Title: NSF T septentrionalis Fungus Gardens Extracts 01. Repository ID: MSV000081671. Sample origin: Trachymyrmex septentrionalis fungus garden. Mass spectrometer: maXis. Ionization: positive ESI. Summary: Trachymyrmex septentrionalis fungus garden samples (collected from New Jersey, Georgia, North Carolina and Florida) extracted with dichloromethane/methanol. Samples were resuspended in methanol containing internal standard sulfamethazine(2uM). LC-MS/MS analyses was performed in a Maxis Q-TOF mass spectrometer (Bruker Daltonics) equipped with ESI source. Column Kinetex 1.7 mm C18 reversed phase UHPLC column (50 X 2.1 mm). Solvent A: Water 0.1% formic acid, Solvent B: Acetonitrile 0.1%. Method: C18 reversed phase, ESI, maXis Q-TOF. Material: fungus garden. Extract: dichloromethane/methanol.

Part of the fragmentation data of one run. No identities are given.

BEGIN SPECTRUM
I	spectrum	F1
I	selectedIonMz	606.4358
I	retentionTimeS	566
m/e | INTENSITY
:-: | :-:
177.0895 | 22
189.1277 | 13
190.1233 | 15
201.1652 | 20
207.1368 | 11
215.1471 | 11
217.1237 | 27
218.1242 | 13
229.1534 | 13
234.1606 | 12
235.1331 | 33
238.1433 | 11
258.1472 | 77
259.1516 | 18
263.1218 | 21
265.1971 | 11
276.1598 | 100
277.1585 | 15
278.1687 | 14
301.2100 | 19
322.1651 | 90
323.1678 | 42
336.1802 | 64
351.2195 | 16
364.1708 | 15
382.1874 | 31
421.3521 | 13
423.3568 | 13
434.2866 | 41
435.2917 | 16
437.3439 | 41
494.3098 | 24
603.4398 | 11
604.4144 | 18
604.4622 | 11
606.4434 | 38
END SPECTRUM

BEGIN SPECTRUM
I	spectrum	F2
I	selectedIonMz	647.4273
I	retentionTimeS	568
m/e | INTENSITY
:-: | :-:
191.1768 | 1
211.0955 | 2
217.1601 | 2
239.1802 | 2
242.2101 | 1
247.1059 | 1
259.2029 | 2
271.1666 | 1
295.2038 | 1
314.2834 | 1
334.2121 | 1
335.2538 | 1
345.1974 | 1
366.1387 | 3
395.2296 | 1
405.3501 | 2
405.3772 | 2
406.3541 | 2
419.3288 | 1
423.3663 | 5
424.3759 | 3
437.3530 | 2
439.3512 | 2
440.3515 | 2
459.3239 | 28
460.3273 | 8
461.3443 | 3
462.3424 | 2
475.2930 | 2
492.3377 | 2
538.3510 | 1
587.3886 | 2
633.4514 | 3
644.5003 | 2
645.4579 | 7
647.4273 | 100
END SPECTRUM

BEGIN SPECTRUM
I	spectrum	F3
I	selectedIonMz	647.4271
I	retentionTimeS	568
m/e | INTENSITY
:-: | :-:
173.1324 | 2
187.1444 | 2
191.1810 | 2
201.0305 | 4
217.1807 | 2
218.1579 | 2
227.0944 | 2
231.2102 | 1
235.1311 | 3
236.2382 | 2
253.2267 | 1
259.2061 | 2
267.1751 | 2
269.2571 | 2
271.1353 | 2
280.0776 | 2
287.2352 | 2
300.1718 | 2
335.2559 | 2
394.3080 | 2
411.3602 | 2
412.3609 | 2
421.3489 | 2
423.3598 | 6
424.3560 | 2
426.3687 | 2
439.3519 | 2
459.3268 | 18
460.3221 | 7
587.3875 | 2
588.4055 | 2
589.4026 | 2
629.3824 | 1
629.4222 | 2
645.4712 | 9
647.4280 | 100
END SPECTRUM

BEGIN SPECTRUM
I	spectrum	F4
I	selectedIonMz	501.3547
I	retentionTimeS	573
m/e | INTENSITY
:-: | :-:
177.0838 | 16
205.2095 | 11
223.1795 | 12
231.1425 | 10
251.0468 | 12
253.2064 | 11
257.0740 | 12
259.0972 | 14
266.2828 | 13
275.1728 | 12
292.2438 | 13
331.1431 | 9
357.2788 | 29
372.1860 | 10
375.2910 | 100
375.3638 | 8
376.2883 | 17
388.2136 | 20
398.3245 | 9
410.1946 | 10
412.3633 | 10
414.2683 | 16
440.3493 | 9
443.2804 | 11
454.3355 | 10
455.2227 | 11
456.3812 | 14
472.3125 | 8
483.3374 | 11
484.3827 | 11
485.3534 | 9
498.4210 | 14
498.5122 | 18
499.3434 | 10
499.4990 | 18
501.3595 | 89
END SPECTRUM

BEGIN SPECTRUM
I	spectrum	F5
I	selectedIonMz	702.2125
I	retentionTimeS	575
m/e | INTENSITY
:-: | :-:
223.0636 | 29
224.0626 | 6
225.0423 | 20
251.1798 | 4
266.9998 | 14
281.0500 | 12
285.0085 | 25
286.0147 | 5
291.2094 | 4
297.0823 | 7
298.0814 | 5
299.0608 | 51
300.0617 | 11
301.0612 | 6
303.0171 | 9
341.0153 | 21
342.0203 | 7
343.0095 | 5
355.0681 | 100
356.0691 | 26
357.0666 | 22
359.0283 | 38
360.0261 | 19
361.0314 | 8
371.0982 | 9
373.0792 | 7
415.0326 | 8
423.3643 | 15
424.3669 | 10
429.0862 | 19
430.0906 | 10
431.0801 | 6
563.5048 | 24
564.5139 | 5
699.4371 | 5
700.4633 | 6
END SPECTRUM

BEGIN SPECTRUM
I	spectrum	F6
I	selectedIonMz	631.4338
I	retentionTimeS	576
m/e | INTENSITY
:-: | :-:
187.1503 | 1
188.1545 | 1
209.0789 | 20
210.0827 | 1
211.0980 | 1
219.0622 | 1
221.1297 | 1
225.0518 | 1
225.1575 | 1
227.0433 | 1
265.1854 | 1
267.2134 | 1
269.1993 | 1
282.2780 | 1
297.2284 | 1
313.2178 | 1
335.1795 | 1
355.0612 | 1
373.1814 | 1
391.1095 | 1
405.3509 | 2
411.3703 | 1
421.3466 | 3
422.3458 | 3
423.3614 | 6
424.3611 | 6
425.3740 | 3
426.3417 | 2
445.3427 | 2
455.3414 | 1
463.3861 | 1
464.4268 | 1
628.3729 | 1
629.4315 | 2
629.5739 | 2
631.4343 | 100
END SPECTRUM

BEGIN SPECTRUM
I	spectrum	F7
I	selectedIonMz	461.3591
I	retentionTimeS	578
m/e | INTENSITY
:-: | :-:
167.9918 | 9
173.0994 | 22
173.1226 | 10
175.1106 | 12
179.1100 | 8
183.0659 | 9
184.0948 | 8
191.1103 | 8
195.1331 | 11
196.1083 | 10
198.0982 | 9
198.1326 | 9
201.1195 | 9
205.1190 | 27
208.1719 | 11
215.1431 | 9
216.1521 | 12
219.1741 | 10
229.1600 | 9
239.1891 | 10
273.1795 | 10
335.3297 | 11
349.2837 | 13
382.0767 | 10
383.3272 | 9
383.3489 | 8
384.3364 | 9
401.3391 | 31
405.3573 | 9
407.3239 | 11
420.3683 | 8
422.3433 | 8
443.3301 | 100
444.3371 | 24
459.3297 | 13
459.3808 | 10
END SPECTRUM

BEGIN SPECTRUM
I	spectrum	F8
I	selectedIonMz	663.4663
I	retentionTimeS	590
m/e | INTENSITY
:-: | :-:
177.1288 | 4
187.1465 | 4
193.1112 | 3
204.1783 | 3
219.1727 | 28
225.0216 | 2
225.1107 | 4
242.1622 | 2
245.0892 | 7
246.0940 | 5
247.2027 | 3
251.1324 | 3
270.2288 | 3
273.2011 | 2
291.2265 | 6
297.2244 | 2
303.2650 | 3
306.1357 | 3
317.1879 | 3
370.3025 | 3
395.2359 | 8
403.3283 | 2
405.2174 | 4
405.3546 | 3
406.3504 | 3
407.3728 | 4
423.3646 | 23
437.3421 | 3
461.3403 | 7
462.3399 | 6
495.2661 | 4
621.4528 | 3
649.4557 | 3
660.4953 | 3
661.4691 | 19
663.4597 | 100
END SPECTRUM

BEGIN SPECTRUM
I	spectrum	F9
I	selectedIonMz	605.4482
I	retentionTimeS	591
m/e | INTENSITY
:-: | :-:
183.0622 | 36
183.0969 | 14
184.0651 | 10
184.1309 | 7
185.1470 | 7
193.1640 | 11
203.1406 | 7
217.1613 | 10
217.1940 | 7
240.1767 | 8
245.1892 | 9
255.2124 | 7
258.2311 | 7
259.1331 | 7
297.1519 | 8
353.3256 | 8
378.1886 | 7
405.3434 | 14
409.3414 | 7
411.3071 | 8
423.3647 | 10
424.3602 | 9
445.2199 | 8
445.3466 | 100
446.3531 | 31
447.3481 | 9
463.3519 | 25
464.3531 | 8
465.3630 | 11
507.4441 | 7
533.3936 | 8
545.3783 | 8
567.5239 | 8
602.4487 | 20
603.4411 | 30
603.5664 | 9
END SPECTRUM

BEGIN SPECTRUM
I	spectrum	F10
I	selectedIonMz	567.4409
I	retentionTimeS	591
m/e | INTENSITY
:-: | :-:
189.1597 | 16
191.1442 | 11
215.1798 | 29
217.1597 | 12
220.1754 | 6
233.1894 | 7
245.1943 | 10
251.2156 | 7
259.2219 | 10
261.2303 | 8
262.2525 | 10
263.1760 | 7
281.2371 | 8
281.2947 | 13
282.2802 | 88
283.2844 | 18
287.2367 | 18
298.2735 | 9
299.2714 | 6
299.3058 | 19
309.3258 | 27
310.3110 | 96
311.3029 | 19
327.3286 | 23
339.2636 | 7
361.2428 | 12
397.3480 | 7
405.3704 | 8
422.6688 | 10
423.3614 | 83
424.3680 | 27
425.3646 | 10
466.4314 | 6
534.4750 | 9
564.5490 | 7
567.4396 | 100
END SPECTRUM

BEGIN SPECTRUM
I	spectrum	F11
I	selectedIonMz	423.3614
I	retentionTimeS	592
m/e | INTENSITY
:-: | :-:
175.1484 | 7
181.0497 | 6
187.1494 | 14
189.0783 | 6
191.1774 | 11
199.0237 | 5
203.1742 | 7
213.1859 | 5
216.1915 | 6
217.1613 | 9
231.1703 | 5
231.2128 | 7
233.1982 | 8
234.1941 | 7
241.1992 | 7
243.2061 | 10
245.1946 | 7
245.2249 | 7
246.1970 | 7
257.2220 | 7
271.2384 | 6
272.2457 | 5
281.2234 | 8
285.2166 | 8
287.2426 | 8
290.1923 | 5
300.2429 | 10
312.2462 | 5
325.2855 | 5
337.2822 | 7
380.3034 | 6
403.2188 | 5
405.3495 | 20
407.3687 | 5
421.3543 | 5
423.3586 | 100
END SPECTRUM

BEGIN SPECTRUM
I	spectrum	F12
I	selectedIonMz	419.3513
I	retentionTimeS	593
m/e | INTENSITY
:-: | :-:
175.0639 | 6
175.1181 | 7
175.1452 | 7
179.0668 | 5
189.0194 | 5
191.1030 | 8
195.1042 | 16
199.1508 | 8
203.1412 | 6
213.1664 | 9
217.1548 | 23
223.1361 | 9
229.1693 | 7
231.1729 | 12
237.1483 | 5
265.1824 | 13
267.1743 | 5
279.1873 | 5
279.2177 | 5
285.1730 | 7
293.2090 | 14
305.2251 | 5
309.2620 | 7
313.1963 | 5
314.0855 | 8
335.2645 | 6
347.2395 | 7
348.2797 | 6
349.2982 | 6
351.1885 | 7
353.1526 | 5
360.1582 | 5
363.2844 | 5
401.3405 | 7
403.3397 | 16
419.3485 | 100
END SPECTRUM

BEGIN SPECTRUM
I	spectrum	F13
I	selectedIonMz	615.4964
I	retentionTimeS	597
m/e | INTENSITY
:-: | :-:
179.1401 | 10
183.1192 | 17
185.1289 | 9
187.1498 | 11
189.1687 | 8
203.1931 | 9
204.1297 | 8
221.0820 | 22
229.1892 | 10
239.0918 | 13
261.2564 | 12
283.1129 | 9
285.2223 | 11
285.2575 | 11
335.2834 | 10
337.2739 | 8
343.2559 | 10
349.2708 | 14
358.3315 | 8
359.2064 | 9
362.3485 | 10
403.3148 | 9
405.3499 | 14
406.3501 | 11
407.3648 | 16
411.3560 | 18
421.3464 | 13
424.3737 | 17
505.4442 | 17
566.4838 | 9
598.5117 | 18
599.5041 | 20
613.4647 | 13
613.5044 | 8
613.6551 | 10
615.4917 | 100
END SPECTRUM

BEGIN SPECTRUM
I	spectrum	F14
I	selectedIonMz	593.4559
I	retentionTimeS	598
m/e | INTENSITY
:-: | :-:
175.1484 | 26
176.1495 | 9
187.1508 | 21
189.1638 | 30
191.1793 | 13
201.1644 | 23
205.1962 | 27
206.1300 | 10
215.1785 | 30
227.1767 | 24
229.1972 | 10
241.1910 | 15
243.2075 | 12
253.1943 | 10
255.2191 | 22
257.2287 | 14
267.2108 | 38
268.2091 | 14
269.2270 | 48
270.2306 | 13
281.2236 | 22
283.2454 | 19
295.2403 | 13
336.3274 | 21
337.2864 | 11
347.2755 | 10
349.2998 | 10
364.3503 | 28
365.3589 | 16
405.3509 | 100
406.3511 | 31
407.3627 | 34
421.3456 | 13
423.3596 | 14
591.4301 | 16
593.4601 | 17
END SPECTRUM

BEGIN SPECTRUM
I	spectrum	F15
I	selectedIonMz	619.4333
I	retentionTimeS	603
m/e | INTENSITY
:-: | :-:
173.1301 | 5
180.1772 | 3
187.1174 | 3
189.1593 | 3
191.1792 | 3
197.0788 | 55
198.0757 | 6
201.1631 | 4
203.1422 | 3
208.0251 | 5
219.1779 | 3
267.2081 | 3
269.2232 | 5
275.1750 | 3
300.2786 | 3
313.2494 | 3
338.3423 | 3
345.2391 | 3
356.2267 | 3
405.3525 | 9
412.3616 | 4
423.3596 | 5
425.3748 | 3
445.3446 | 11
446.3444 | 8
463.3597 | 6
463.3990 | 3
520.4319 | 3
558.0062 | 3
575.4094 | 3
604.4430 | 3
617.4135 | 8
617.4606 | 5
617.5236 | 5
617.5751 | 4
619.4349 | 100
END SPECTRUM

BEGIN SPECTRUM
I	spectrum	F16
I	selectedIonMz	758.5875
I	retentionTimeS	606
m/e | INTENSITY
:-: | :-:
183.0996 | 19
184.0735 | 4
184.1059 | 4
187.1099 | 5
189.1665 | 9
191.1752 | 4
197.1174 | 46
198.1215 | 11
205.1586 | 5
207.0984 | 5
215.0481 | 7
248.2237 | 5
250.1891 | 5
279.2104 | 4
297.1790 | 7
301.1576 | 4
315.2325 | 9
322.1776 | 4
403.3431 | 4
411.3612 | 5
421.3445 | 5
423.3676 | 11
424.3654 | 11
437.3414 | 100
438.3470 | 20
439.3546 | 6
459.3205 | 23
467.3165 | 11
468.3226 | 6
485.3283 | 15
631.4338 | 7
645.4469 | 16
659.4690 | 7
755.5468 | 7
756.4892 | 5
756.5465 | 7
END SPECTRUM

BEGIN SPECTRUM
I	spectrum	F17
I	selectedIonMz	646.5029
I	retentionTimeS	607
m/e | INTENSITY
:-: | :-:
177.0894 | 10
177.1656 | 9
186.1294 | 8
187.1156 | 9
189.1643 | 8
190.1229 | 9
193.1173 | 9
201.1646 | 20
205.1591 | 14
205.1936 | 10
211.0577 | 8
217.1566 | 58
218.1620 | 11
230.2033 | 9
235.1704 | 9
257.2233 | 18
277.2161 | 13
285.2166 | 11
288.2002 | 9
297.2580 | 15
337.2366 | 17
337.2930 | 13
339.2684 | 15
387.2619 | 9
389.2696 | 10
405.3491 | 100
406.3561 | 20
421.3497 | 13
423.3625 | 86
424.3640 | 36
450.4062 | 9
559.4133 | 9
579.4380 | 12
627.4230 | 10
643.4634 | 9
644.5471 | 8
END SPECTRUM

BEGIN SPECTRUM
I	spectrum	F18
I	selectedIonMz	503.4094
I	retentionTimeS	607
m/e | INTENSITY
:-: | :-:
177.1255 | 12
186.1387 | 17
187.1116 | 13
187.1459 | 24
188.1561 | 15
201.1242 | 11
201.1620 | 89
202.1633 | 33
203.1793 | 20
204.1373 | 8
205.1190 | 69
215.1763 | 10
220.1797 | 22
229.1604 | 86
230.1608 | 14
232.0055 | 12
244.1696 | 15
246.1569 | 13
247.1674 | 100
262.0304 | 12
264.1896 | 12
273.1409 | 8
298.1573 | 16
313.3308 | 10
314.1346 | 10
342.3149 | 12
343.2475 | 13
390.3365 | 15
403.2150 | 18
403.2895 | 9
410.3045 | 17
413.8185 | 14
486.3975 | 8
500.3835 | 17
501.3792 | 29
503.4034 | 45
END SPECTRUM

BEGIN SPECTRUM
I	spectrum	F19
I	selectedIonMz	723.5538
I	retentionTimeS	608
m/e | INTENSITY
:-: | :-:
201.1255 | 11
201.1591 | 14
215.1804 | 28
217.1598 | 11
231.1658 | 12
234.2168 | 15
239.0543 | 19
249.0792 | 25
273.2248 | 16
281.1873 | 16
283.2055 | 21
295.0279 | 14
308.1541 | 13
407.3298 | 16
411.3743 | 17
421.3448 | 65
422.3503 | 43
423.3592 | 64
424.3645 | 23
427.3142 | 15
435.3220 | 29
437.3387 | 100
438.3421 | 38
439.3533 | 51
451.3194 | 12
452.3306 | 15
453.3360 | 58
455.3466 | 22
469.2962 | 19
469.3319 | 31
553.3330 | 14
691.5696 | 16
707.5693 | 23
720.4850 | 17
720.5642 | 19
721.4897 | 43
END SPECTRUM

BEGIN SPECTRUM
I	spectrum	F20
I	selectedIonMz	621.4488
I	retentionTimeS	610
m/e | INTENSITY
:-: | :-:
180.1024 | 6
196.1305 | 7
213.0745 | 7
228.1814 | 7
230.1949 | 7
239.1565 | 6
241.1959 | 13
257.2197 | 7
303.2262 | 6
313.2729 | 6
317.2096 | 6
325.2459 | 6
336.2364 | 7
337.2013 | 6
365.2104 | 6
394.3389 | 6
405.3037 | 6
405.3581 | 9
406.3548 | 11
407.3663 | 6
421.3471 | 8
422.3544 | 7
423.3569 | 9
424.3593 | 8
433.3412 | 6
434.3622 | 6
439.3566 | 7
451.3594 | 6
514.3904 | 8
519.3994 | 6
540.0093 | 8
544.4767 | 6
618.5682 | 9
619.4395 | 19
619.5910 | 8
621.4442 | 100
END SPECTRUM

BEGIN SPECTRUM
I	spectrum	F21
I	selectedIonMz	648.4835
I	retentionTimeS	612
m/e | INTENSITY
:-: | :-:
190.1241 | 31
191.1269 | 14
193.1238 | 26
209.0733 | 13
225.1075 | 16
226.1221 | 10
232.1039 | 7
244.1354 | 9
245.1181 | 17
286.1420 | 100
304.1535 | 53
305.1570 | 14
320.2523 | 7
322.1650 | 36
332.2164 | 8
333.1468 | 8
341.3042 | 9
360.2143 | 19
361.2648 | 7
378.2311 | 42
379.2461 | 11
421.3531 | 9
423.3654 | 31
424.3676 | 11
434.2858 | 19
440.3636 | 8
462.2815 | 7
490.3462 | 23
518.3504 | 8
519.3670 | 11
536.3451 | 10
607.4296 | 17
645.4399 | 15
645.6133 | 15
646.4600 | 21
646.6268 | 8
END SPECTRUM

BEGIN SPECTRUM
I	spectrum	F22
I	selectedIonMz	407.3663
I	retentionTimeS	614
m/e | INTENSITY
:-: | :-:
173.1304 | 14
176.1501 | 14
177.1662 | 20
185.1304 | 18
187.1455 | 42
189.1598 | 20
191.1814 | 26
201.1601 | 50
202.1650 | 14
203.1785 | 81
205.1969 | 20
211.1447 | 14
212.1590 | 22
217.1501 | 15
217.1981 | 31
224.1745 | 14
227.1820 | 23
229.1968 | 50
241.1949 | 20
243.2105 | 56
255.2064 | 48
256.2214 | 28
257.2242 | 28
259.2313 | 14
269.2358 | 41
270.2344 | 28
271.2433 | 59
272.2417 | 34
284.2474 | 16
286.2568 | 20
312.2455 | 18
323.2737 | 26
365.3210 | 30
389.3317 | 15
405.3683 | 16
407.3712 | 100
END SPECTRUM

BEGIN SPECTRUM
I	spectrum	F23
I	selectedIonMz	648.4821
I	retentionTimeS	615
m/e | INTENSITY
:-: | :-:
177.1036 | 19
188.1024 | 22
190.1255 | 38
191.1272 | 31
192.1791 | 20
193.0589 | 25
205.1965 | 25
211.0954 | 35
217.1284 | 22
217.1671 | 21
225.1046 | 21
235.0987 | 30
245.1126 | 54
246.1172 | 24
251.1604 | 19
265.1966 | 22
276.1581 | 29
286.1443 | 93
287.1491 | 50
304.1551 | 55
314.2721 | 22
322.1633 | 100
323.1688 | 26
350.1584 | 37
388.3037 | 25
405.3449 | 28
423.3508 | 24
462.2935 | 21
490.3614 | 47
518.3429 | 23
535.3168 | 29
536.3221 | 21
563.4413 | 19
628.6024 | 19
645.5031 | 25
646.4728 | 21
END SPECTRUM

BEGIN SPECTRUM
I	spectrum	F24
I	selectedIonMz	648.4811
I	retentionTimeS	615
m/e | INTENSITY
:-: | :-:
191.1212 | 18
200.1153 | 19
203.1792 | 34
218.1611 | 19
231.1562 | 22
240.1399 | 35
245.1176 | 29
247.1602 | 20
255.1672 | 18
261.2074 | 18
263.1244 | 26
276.1632 | 29
284.3102 | 17
286.1448 | 100
304.1570 | 83
304.2249 | 18
305.1545 | 46
322.1703 | 36
323.1659 | 36
323.2669 | 18
335.2145 | 17
337.2831 | 22
378.2238 | 43
406.2274 | 22
406.3473 | 28
413.3395 | 20
423.3689 | 41
424.3662 | 29
462.2893 | 24
490.3448 | 36
518.3560 | 23
549.5056 | 19
605.4466 | 19
645.4557 | 18
646.4520 | 24
646.6191 | 17
END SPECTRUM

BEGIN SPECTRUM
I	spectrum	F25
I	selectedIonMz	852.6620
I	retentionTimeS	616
m/e | INTENSITY
:-: | :-:
284.2600 | 5
309.2763 | 8
310.2871 | 5
311.2830 | 5
390.1568 | 5
705.4893 | 7
807.9973 | 99
809.0056 | 13
850.6158 | 5
852.6599 | 100
END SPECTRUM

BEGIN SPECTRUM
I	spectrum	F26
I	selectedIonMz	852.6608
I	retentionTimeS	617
m/e | INTENSITY
:-: | :-:
283.2617 | 8
284.2629 | 4
285.2661 | 7
309.2778 | 3
311.2802 | 4
327.1590 | 2
353.2643 | 2
423.3691 | 3
705.5089 | 2
808.0051 | 48
808.9968 | 10
852.6594 | 100
END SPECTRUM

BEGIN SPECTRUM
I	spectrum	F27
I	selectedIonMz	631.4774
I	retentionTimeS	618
m/e | INTENSITY
:-: | :-:
173.1306 | 10
189.1643 | 9
191.1792 | 10
195.0573 | 15
197.1314 | 12
204.1813 | 16
205.1937 | 15
209.1154 | 9
217.1575 | 15
217.2020 | 13
229.1938 | 11
244.1547 | 16
251.1863 | 12
269.2216 | 24
292.2041 | 14
297.2576 | 17
299.2425 | 9
311.2785 | 9
351.2952 | 9
356.0781 | 9
357.1922 | 9
393.3499 | 19
405.3572 | 30
406.3546 | 20
411.3535 | 16
412.3701 | 9
423.3597 | 11
424.3620 | 13
427.3631 | 9
445.3397 | 10
458.4095 | 12
536.4880 | 9
594.4702 | 12
628.5673 | 13
629.4791 | 28
631.4717 | 100
END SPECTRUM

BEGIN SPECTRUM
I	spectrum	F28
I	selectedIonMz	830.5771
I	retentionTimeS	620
m/e | INTENSITY
:-: | :-:
184.0774 | 3
231.0710 | 2
261.2166 | 2
283.2602 | 5
284.2733 | 2
289.1649 | 2
295.1104 | 2
309.2769 | 4
311.1940 | 3
334.1646 | 11
335.1768 | 5
336.1771 | 2
352.1716 | 3
394.2079 | 2
406.3395 | 2
423.3578 | 3
437.3345 | 2
440.3763 | 2
449.3621 | 2
453.2249 | 2
464.2907 | 2
467.3181 | 2
579.3537 | 5
650.5717 | 4
651.5723 | 3
652.5869 | 4
705.5057 | 11
706.4977 | 4
769.5247 | 2
770.5528 | 13
771.5516 | 5
772.5527 | 2
827.5783 | 3
828.5647 | 6
828.6924 | 2
830.5757 | 100
END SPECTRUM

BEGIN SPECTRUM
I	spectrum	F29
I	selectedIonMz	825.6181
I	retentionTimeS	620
m/e | INTENSITY
:-: | :-:
173.0946 | 5
179.1002 | 4
192.0645 | 5
245.1130 | 5
260.1666 | 5
280.1743 | 5
288.1562 | 14
290.1722 | 6
298.1487 | 5
300.1378 | 5
306.1696 | 9
307.1716 | 11
316.1616 | 8
317.1632 | 5
323.2000 | 4
332.1508 | 12
334.1657 | 100
335.1678 | 16
350.1644 | 9
350.1903 | 8
352.1747 | 79
353.1802 | 13
370.1906 | 5
423.3634 | 7
424.3783 | 7
437.3460 | 8
474.3066 | 6
480.3339 | 7
488.1472 | 4
589.4931 | 5
673.4875 | 5
768.5443 | 5
770.5685 | 4
821.5977 | 5
822.0103 | 5
823.5940 | 10
END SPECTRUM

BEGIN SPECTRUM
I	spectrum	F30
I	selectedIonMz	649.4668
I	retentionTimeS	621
m/e | INTENSITY
:-: | :-:
177.1218 | 3
197.0778 | 4
211.0927 | 9
213.0708 | 9
214.0744 | 5
225.1110 | 11
229.1487 | 4
286.1412 | 3
294.1245 | 3
305.2736 | 3
327.2589 | 3
341.3003 | 3
403.1323 | 4
406.2141 | 3
411.3423 | 3
423.2032 | 3
423.3630 | 26
448.3669 | 3
461.3395 | 4
464.2896 | 4
468.3908 | 4
477.3694 | 4
479.3750 | 3
535.3105 | 5
536.3342 | 6
537.3397 | 22
538.3403 | 5
545.2304 | 3
577.4252 | 3
589.4399 | 9
590.4586 | 5
619.4316 | 9
647.4589 | 33
647.5436 | 6
647.6269 | 3
649.4622 | 100
END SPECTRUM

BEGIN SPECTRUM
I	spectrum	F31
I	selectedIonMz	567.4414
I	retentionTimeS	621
m/e | INTENSITY
:-: | :-:
189.1590 | 21
205.1595 | 13
207.1806 | 11
233.1839 | 15
241.1175 | 14
241.1964 | 36
249.1411 | 11
250.1787 | 13
255.2194 | 13
268.2148 | 18
270.2260 | 11
276.2701 | 22
282.2771 | 51
283.2799 | 14
285.2228 | 13
299.2992 | 14
300.2383 | 11
309.3185 | 22
310.3099 | 27
327.2668 | 22
403.3474 | 23
411.3651 | 12
421.3498 | 21
423.3607 | 60
424.3651 | 33
441.3303 | 12
532.4580 | 13
546.4552 | 12
547.4037 | 13
552.4760 | 12
564.5531 | 17
565.4230 | 11
565.4678 | 17
565.5141 | 19
565.5497 | 19
567.4414 | 100
END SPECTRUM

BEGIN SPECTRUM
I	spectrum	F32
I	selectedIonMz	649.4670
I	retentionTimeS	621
m/e | INTENSITY
:-: | :-:
177.1637 | 3
210.1563 | 4
211.0927 | 5
211.1214 | 4
213.0770 | 16
214.0806 | 6
215.0804 | 3
217.1940 | 5
265.2473 | 4
266.2007 | 3
294.1338 | 4
306.2416 | 4
319.2336 | 3
339.2949 | 4
369.3102 | 3
373.2556 | 4
378.3317 | 5
383.2870 | 3
423.1925 | 8
423.3677 | 9
425.2109 | 3
431.3546 | 4
437.3332 | 3
477.3116 | 9
477.3772 | 4
479.2546 | 3
535.3217 | 19
536.3300 | 8
537.3358 | 34
538.3390 | 6
589.4457 | 18
590.4420 | 6
591.4622 | 4
646.5311 | 3
647.4584 | 52
649.4658 | 100
END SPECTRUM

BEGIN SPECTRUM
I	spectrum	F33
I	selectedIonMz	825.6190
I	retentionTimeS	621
m/e | INTENSITY
:-: | :-:
179.1320 | 4
203.1766 | 5
208.1685 | 6
242.1485 | 8
244.1654 | 7
260.1651 | 4
283.2593 | 5
288.1612 | 6
289.1626 | 5
306.1707 | 13
307.1676 | 10
314.1426 | 6
316.1524 | 21
325.1611 | 5
332.1504 | 10
334.1634 | 100
335.1679 | 25
336.1692 | 5
351.7631 | 4
352.1747 | 56
353.1748 | 11
354.1752 | 6
421.3419 | 6
423.3577 | 12
437.3473 | 5
464.2936 | 7
465.3039 | 5
480.3334 | 7
529.3728 | 5
554.3477 | 4
610.4515 | 8
649.4792 | 4
658.4288 | 5
821.5275 | 5
821.5851 | 7
823.5609 | 7
END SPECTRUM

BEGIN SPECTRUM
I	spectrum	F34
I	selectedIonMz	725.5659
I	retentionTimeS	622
m/e | INTENSITY
:-: | :-:
189.1644 | 11
190.1874 | 12
210.0767 | 12
217.1601 | 21
219.1754 | 18
250.1457 | 42
251.1487 | 11
258.1911 | 16
271.2455 | 13
284.1472 | 15
294.1356 | 32
296.2077 | 12
308.1477 | 30
340.2069 | 11
350.1942 | 12
382.2232 | 32
405.3562 | 11
407.3334 | 32
407.3790 | 13
423.2979 | 11
423.3600 | 100
424.2657 | 21
424.3702 | 12
434.3217 | 13
437.2621 | 11
437.3390 | 24
453.3294 | 22
455.3531 | 12
480.3306 | 11
554.4014 | 21
666.5370 | 16
667.5514 | 32
691.4907 | 13
722.5208 | 15
723.5569 | 13
725.5557 | 14
END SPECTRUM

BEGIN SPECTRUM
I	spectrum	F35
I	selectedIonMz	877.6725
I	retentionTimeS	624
m/e | INTENSITY
:-: | :-:
309.2790 | 21
310.2823 | 23
311.2830 | 5
533.2556 | 8
534.2585 | 20
535.2618 | 22
536.2609 | 7
592.2760 | 4
593.2735 | 28
594.2758 | 60
595.2809 | 61
596.2830 | 18
872.5782 | 5
873.5806 | 100
874.5818 | 52
875.5876 | 14
877.6729 | 100
END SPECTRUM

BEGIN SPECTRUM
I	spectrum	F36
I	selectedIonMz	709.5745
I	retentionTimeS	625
m/e | INTENSITY
:-: | :-:
213.1667 | 7
215.1796 | 4
267.2053 | 4
327.2714 | 4
405.3514 | 7
421.3488 | 14
422.3476 | 5
423.3609 | 100
424.3665 | 29
435.3253 | 4
437.3434 | 9
439.3595 | 45
440.3558 | 19
455.3195 | 5
551.3301 | 4
565.3433 | 8
580.3596 | 5
595.3986 | 5
691.4849 | 11
692.4871 | 6
706.5396 | 10
707.5182 | 7
END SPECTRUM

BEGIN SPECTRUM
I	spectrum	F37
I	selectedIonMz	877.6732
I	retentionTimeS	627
m/e | INTENSITY
:-: | :-:
309.2784 | 26
310.2820 | 21
311.2849 | 5
534.2601 | 1
535.2631 | 2
593.2730 | 2
594.2723 | 4
595.2773 | 4
596.2960 | 2
873.5784 | 7
874.5898 | 5
875.5944 | 2
877.6715 | 100
END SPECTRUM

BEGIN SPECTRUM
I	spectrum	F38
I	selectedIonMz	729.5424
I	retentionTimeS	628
m/e | INTENSITY
:-: | :-:
189.1673 | 3
215.1762 | 4
219.2069 | 3
245.1173 | 5
261.2249 | 4
271.2444 | 5
291.2045 | 4
307.1875 | 16
308.1956 | 4
309.2063 | 4
311.2011 | 4
334.1996 | 4
341.2182 | 7
358.2177 | 4
366.2862 | 3
391.2686 | 3
405.3565 | 5
406.3243 | 4
407.3711 | 4
409.3491 | 4
421.3505 | 6
422.3433 | 5
423.3173 | 5
423.3625 | 49
424.3663 | 19
425.3718 | 8
426.3841 | 4
427.2637 | 8
435.3269 | 5
439.3586 | 17
453.3398 | 9
497.3782 | 4
726.4951 | 4
727.4833 | 6
727.5574 | 9
729.5431 | 100
END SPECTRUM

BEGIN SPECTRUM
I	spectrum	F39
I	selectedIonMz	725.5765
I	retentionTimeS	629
m/e | INTENSITY
:-: | :-:
187.1460 | 5
189.1606 | 5
191.1784 | 6
201.1653 | 8
216.1411 | 4
262.1472 | 6
307.1881 | 7
308.1483 | 11
313.2504 | 4
341.2159 | 6
405.3467 | 5
407.3267 | 6
407.3654 | 6
417.3135 | 6
421.3446 | 11
422.3418 | 4
423.3626 | 100
424.3639 | 24
425.3697 | 8
435.3215 | 10
437.3445 | 6
439.3571 | 5
451.3253 | 6
452.3275 | 6
453.3391 | 5
455.3500 | 4
467.3170 | 9
468.3116 | 4
469.2900 | 4
469.3308 | 13
512.3526 | 5
722.5455 | 5
723.5391 | 11
END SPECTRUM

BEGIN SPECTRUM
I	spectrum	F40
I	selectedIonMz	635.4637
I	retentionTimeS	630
m/e | INTENSITY
:-: | :-:
181.1224 | 5
191.1752 | 6
192.1409 | 8
195.0946 | 5
200.1463 | 7
211.0952 | 66
212.1017 | 10
217.1541 | 6
217.1961 | 5
218.1155 | 8
220.0936 | 15
236.1274 | 9
262.1060 | 12
264.1205 | 27
265.1204 | 6
276.2483 | 6
377.3226 | 5
395.3605 | 7
405.3580 | 20
406.3680 | 8
407.3655 | 6
408.3658 | 6
423.3609 | 7
423.3842 | 9
424.3895 | 8
603.4444 | 19
604.4327 | 8
605.4534 | 47
606.4623 | 24
607.4529 | 12
617.4480 | 10
617.4907 | 6
633.4472 | 17
633.5057 | 24
633.6306 | 9
635.4643 | 100
END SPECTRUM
